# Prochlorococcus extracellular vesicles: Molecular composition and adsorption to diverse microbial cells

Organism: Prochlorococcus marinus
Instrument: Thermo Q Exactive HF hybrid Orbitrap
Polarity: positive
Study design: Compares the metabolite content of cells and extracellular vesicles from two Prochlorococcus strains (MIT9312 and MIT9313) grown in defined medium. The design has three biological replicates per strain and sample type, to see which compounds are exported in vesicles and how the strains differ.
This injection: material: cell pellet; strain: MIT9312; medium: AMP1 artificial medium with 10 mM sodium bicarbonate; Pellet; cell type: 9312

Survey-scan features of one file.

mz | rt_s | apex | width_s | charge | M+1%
486.105 | 724 | 1.9e6 | 12 | 1 | 50
339.065 | 724 | 1.6e6 | 13 | 1 | 22
633.158 | 724 | 9.1e5 | 12 | 1 | 58
123.055 | 726 | 1.7e6 | 12 | 1 | 7
104.071 | 727 | 2.0e6 | 21 | - | -
234.077 | 728 | 2.8e6 | 23 | - | -
250.051 | 728 | 8.3e5 | 13 | 1 | 9
100.113 | 729 | 7.8e5 | 116 | - | -
119.082 | 731 | 1.3e6 | 8 | - | -
134.045 | 736 | 4.8e6 | 10 | 1 | 4
238.067 | 736 | 3.5e6 | 11 | 1 | 13
289.052 | 736 | 2.1e6 | 8 | 1 | 17
197.041 | 736 | 1.2e6 | 11 | 1 | 9
159.076 | 739 | 1.7e7 | 9 | 1 | 6
113.071 | 739 | 2.2e6 | 11 | 1 | 5
176.103 | 740 | 2.6e7 | 9 | 1 | 7
198.085 | 740 | 2.5e6 | 9 | 1 | 7
200.103 | 740 | 7.4e5 | 9 | 1 | 12
239.099 | 740 | 8.5e5 | 10 | 1 | 13
119.082 | 751 | 7.6e5 | 21 | - | -
136.062 | 753 | 2.1e6 | 116 | - | -
100.087 | 767 | 7.6e5 | 57 | - | -
399.145 | 770 | 1.1e6 | 13 | 1 | 18
235.092 | 771 | 1.0e6 | 9 | 1 | 10
123.041 | 784 | 1.1e7 | 238 | - | -
192.062 | 786 | 1.2e6 | 116 | - | -
181.031 | 787 | 2.4e6 | 98 | - | -
197.008 | 793 | 7.8e5 | 97 | - | -
199.041 | 795 | 1.6e6 | 95 | - | -
119.082 | 796 | 8.1e5 | 7 | - | -
324.059 | 797 | 1.3e6 | 12 | 1 | 9
182.067 | 798 | 8.0e5 | 14 | - | -
182.033 | 799 | 4.6e6 | 4 | 1 | 9
202.180 | 799 | 3.7e6 | 4 | - | -
87.092 | 799 | 3.7e6 | 3 | - | -
132.102 | 799 | 2.1e6 | 635 | - | -
111.092 | 799 | 2.0e6 | 4 | - | -
151.035 | 799 | 1.8e6 | 115 | - | -
103.087 | 799 | 1.7e6 | 7 | - | -
130.050 | 799 | 1.7e6 | 4 | - | -
